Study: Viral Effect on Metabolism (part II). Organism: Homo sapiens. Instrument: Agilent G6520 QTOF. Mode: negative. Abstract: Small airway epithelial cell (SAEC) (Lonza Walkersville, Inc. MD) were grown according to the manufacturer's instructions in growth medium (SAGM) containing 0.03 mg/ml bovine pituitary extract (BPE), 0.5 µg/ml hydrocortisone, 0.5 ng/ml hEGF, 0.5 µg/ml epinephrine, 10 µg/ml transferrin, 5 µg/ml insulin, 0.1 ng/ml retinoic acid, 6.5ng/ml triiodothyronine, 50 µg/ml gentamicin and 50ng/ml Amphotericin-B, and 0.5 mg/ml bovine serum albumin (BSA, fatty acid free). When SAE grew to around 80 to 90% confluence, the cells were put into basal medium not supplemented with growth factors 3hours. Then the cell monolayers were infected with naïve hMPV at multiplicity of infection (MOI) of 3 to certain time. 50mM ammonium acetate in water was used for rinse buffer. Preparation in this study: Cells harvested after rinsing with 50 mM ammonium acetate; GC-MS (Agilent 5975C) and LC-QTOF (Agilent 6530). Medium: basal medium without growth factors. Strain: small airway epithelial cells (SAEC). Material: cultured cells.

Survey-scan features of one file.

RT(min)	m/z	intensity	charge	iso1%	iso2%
26.34	398.865	1.5e3	-	-	-
26.34	195.032	1.3e3	-	-	-
26.35	312.901	1.4e3	-	-	-
26.35	473.845	1.1e3	-	-	-
26.37	210.921	3.6e3	-	-	-
26.37	311.902	1.5e3	-	-	-
26.39	214.914	2.7e3	1	23	-
26.39	198.955	1.3e3	-	-	-
26.44	116.998	1.2e3	-	-	-
26.47	297.029	1.1e3	-	-	-
26.50	270.882	1.7e3	-	-	-
26.52	249.028	2.9e3	-	-	-
26.52	271.080	1.6e3	-	-	-
26.52	781.473	1.4e3	1	61	-
26.52	195.036	1.1e3	-	-	-
26.55	307.015	1.4e3	-	-	-
26.55	983.985	1.1e3	-	-	-
26.55	783.437	1.1e3	-	-	-
26.57	565.328	1.3e3	-	-	-
26.57	929.546	1.1e3	1	59	-
26.60	186.975	3.5e3	-	-	-
26.60	176.976	1.2e3	-	-	-
26.65	312.987	2.9e3	1	27	-
26.65	260.920	1.7e3	-	-	-
26.65	566.316	1.2e3	-	-	-
26.67	274.055	1.2e3	-	-	-
26.67	291.102	1.1e3	-	-	-
26.69	210.918	2.8e3	-	-	-
26.69	345.013	2.0e3	-	-	-
26.69	571.238	1.2e3	-	-	-
26.69	345.088	1.1e3	-	-	-
26.70	359.199	1.1e3	-	-	-
26.72	563.359	1.1e3	-	-	-
26.74	261.127	1.8e3	-	-	-
26.74	253.217	1.3e3	-	-	-
26.74	287.046	1.2e3	-	-	-
26.75	168.964	1.6e3	-	-	-
26.75	451.308	1.4e3	-	-	-
26.75	601.341	1.2e3	-	-	-
26.77	364.238	3.3e3	-	-	-
26.77	755.457	2.4e3	1	53	-
26.77	423.276	2.4e3	-	-	-
26.77	610.350	2.1e3	-	-	-
26.77	593.339	1.4e3	-	-	-
26.77	492.321	1.3e3	-	-	-
26.77	537.329	1.2e3	-	-	-
26.77	664.357	1.1e3	-	-	-
26.79	608.382	2.3e3	-	-	-
26.79	404.233	2.1e3	-	-	-
26.79	438.966	1.5e3	-	-	-
26.79	611.347	1.4e3	-	-	-
26.79	431.266	1.2e3	-	-	-
26.80	365.230	3.2e3	-	-	-
26.80	448.269	2.8e3	-	-	-
26.80	477.328	2.5e3	-	-	-
26.80	757.427	1.7e3	-	-	-
26.80	511.290	1.7e3	-	-	-
26.80	773.467	1.4e3	-	-	-
26.80	759.394	1.1e3	-	-	-
26.80	291.214	1.1e3	-	-	-
26.82	635.363	1.9e3	1	52	-
26.82	232.179	1.7e3	-	-	-
26.82	601.349	1.5e3	-	-	-
26.82	278.154	1.5e3	-	-	-
26.82	297.240	1.3e3	-	-	-
26.82	571.244	1.2e3	-	-	-
26.82	429.263	1.2e3	-	-	-
26.84	391.250	3.0e3	-	-	-
26.84	347.212	2.5e3	-	-	-
26.84	565.323	2.4e3	-	-	-
26.84	419.272	2.3e3	-	-	-
26.84	409.278	2.1e3	-	-	-
26.84	418.252	2.0e3	-	-	-
26.84	1120.360	1.7e3	-	-	-
26.84	287.221	1.7e3	-	-	-
26.84	420.263	1.6e3	-	-	-
26.84	155.061	1.2e3	-	-	-
26.85	499.282	2.2e3	-	-	-
26.85	460.306	2.0e3	-	-	-
26.85	415.280	1.8e3	-	-	-
26.85	663.347	1.7e3	-	-	-
26.85	176.932	1.6e3	-	-	-
26.85	392.243	1.4e3	-	-	-
26.85	446.276	1.4e3	-	-	-
26.85	617.364	1.4e3	-	-	-
26.87	192.070	2.4e3	-	-	-
26.87	490.309	1.7e3	-	-	-
26.87	502.349	1.6e3	-	-	-
26.87	538.327	1.6e3	-	-	-
26.87	431.276	1.4e3	-	-	-
26.87	1088.114	1.3e3	-	-	-
26.87	1088.515	1.3e3	-	-	-
26.87	537.333	1.3e3	-	-	-
26.89	487.282	2.9e3	-	-	-
26.89	477.324	2.1e3	-	-	-
26.89	566.314	1.6e3	-	-	-
26.89	485.272	1.5e3	-	-	-
26.89	457.287	1.5e3	-	-	-
26.89	515.284	1.5e3	-	-	-
26.89	263.105	1.4e3	-	-	-
26.90	1120.025	2.7e3	-	-	-
26.90	1119.909	2.2e3	-	-	-
26.90	436.282	2.0e3	-	-	-
26.90	236.177	1.9e3	-	-	-
26.90	383.120	1.6e3	-	-	-
26.90	297.201	1.6e3	-	-	-
26.90	1119.804	1.6e3	3	179	-
26.90	361.191	1.3e3	-	-	-
26.90	500.277	1.2e3	-	-	-
26.90	574.309	1.2e3	-	-	-
26.90	350.111	1.1e3	-	-	-
26.90	572.289	1.1e3	-	-	-
26.90	585.323	1.1e3	-	-	-
26.92	475.301	2.7e3	-	-	-
26.92	477.330	2.4e3	-	-	-
26.92	254.023	2.3e3	-	-	-
26.92	497.285	2.0e3	-	-	-
26.92	406.248	1.9e3	-	-	-
26.92	1120.247	1.9e3	-	-	-
26.92	517.285	1.5e3	-	-	-
26.92	564.343	1.4e3	-	-	-
26.92	775.434	1.4e3	-	-	-
26.92	637.360	1.4e3	-	-	-
26.92	470.257	1.3e3	-	-	-
26.92	383.124	1.3e3	-	-	-
26.92	145.034	1.2e3	-	-	-
26.94	583.342	3.3e3	-	-	-
26.94	489.289	2.7e3	-	-	-
26.94	494.970	2.5e3	-	-	-
26.94	445.287	2.4e3	-	-	-
26.94	462.292	1.9e3	-	-	-
26.94	180.996	1.6e3	-	-	-
26.94	225.075	1.5e3	-	-	-
26.94	621.354	1.5e3	-	-	-
26.94	369.103	1.4e3	-	-	-
26.94	637.352	1.4e3	-	-	-
26.94	600.373	1.2e3	-	-	-
26.94	548.295	1.2e3	-	-	-
26.94	444.257	1.1e3	-	-	-
26.94	321.199	1.1e3	-	-	-
26.94	665.338	1.1e3	-	-	-
26.95	544.965	3.1e3	-	-	-
26.95	480.968	2.9e3	-	-	-
26.95	344.990	2.6e3	-	-	-
26.95	624.405	2.2e3	-	-	-
26.95	301.235	2.0e3	-	-	-
26.95	261.128	1.8e3	-	-	-
26.95	530.966	1.7e3	-	-	-
26.95	389.264	1.3e3	-	-	-
26.95	650.415	1.3e3	-	-	-
26.95	627.362	1.3e3	-	-	-
26.95	699.426	1.2e3	-	-	-
26.95	168.969	1.1e3	-	-	-
26.97	644.959	3.3e3	-	-	-
26.97	594.961	3.2e3	-	-	-
26.97	291.102	2.3e3	-	-	-
26.97	491.291	1.5e3	-	-	-
26.97	495.287	1.4e3	-	-	-
26.97	478.309	1.3e3	-	-	-
26.97	195.036	1.3e3	-	-	-
26.97	539.311	1.3e3	-	-	-
26.99	625.394	1.8e3	-	-	-
26.99	194.981	1.4e3	-	-	-
26.99	564.348	1.2e3	-	-	-
27.00	432.264	2.9e3	-	-	-
27.00	584.334	1.5e3	-	-	-
27.00	485.275	1.2e3	-	-	-
27.00	633.392	1.1e3	-	-	-
27.00	590.342	1.1e3	-	-	-
27.02	464.291	1.6e3	-	-	-
27.02	465.287	1.4e3	-	-	-
27.02	430.248	1.3e3	-	-	-
27.02	580.966	1.3e3	-	-	-
27.02	540.307	1.2e3	-	-	-
27.02	235.111	1.2e3	-	-	-
27.02	444.253	1.1e3	-	-	-
27.02	501.272	1.1e3	-	-	-
27.04	583.343	2.9e3	-	-	-
27.04	178.985	1.4e3	-	-	-
27.04	228.204	1.1e3	-	-	-
27.05	414.253	3.3e3	-	-	-
27.05	297.153	2.3e3	-	-	-
27.05	563.353	1.5e3	-	-	-
27.05	603.348	1.4e3	-	-	-
27.05	287.224	1.3e3	-	-	-
27.05	502.345	1.2e3	-	-	-
27.05	634.373	1.1e3	-	-	-
27.07	304.171	2.5e3	-	-	-
27.07	344.998	2.2e3	-	-	-
27.07	255.023	1.8e3	-	-	-
27.07	311.170	1.5e3	-	-	-
27.07	513.285	1.3e3	-	-	-
27.07	269.246	1.1e3	-	-	-
27.07	303.224	1.1e3	-	-	-
27.07	325.188	1.1e3	-	-	-
27.09	196.995	3.6e3	-	-	-
27.09	321.208	3.1e3	-	-	-
27.09	220.066	2.2e3	-	-	-
27.09	325.184	1.5e3	-	-	-
27.09	286.102	1.4e3	-	-	-
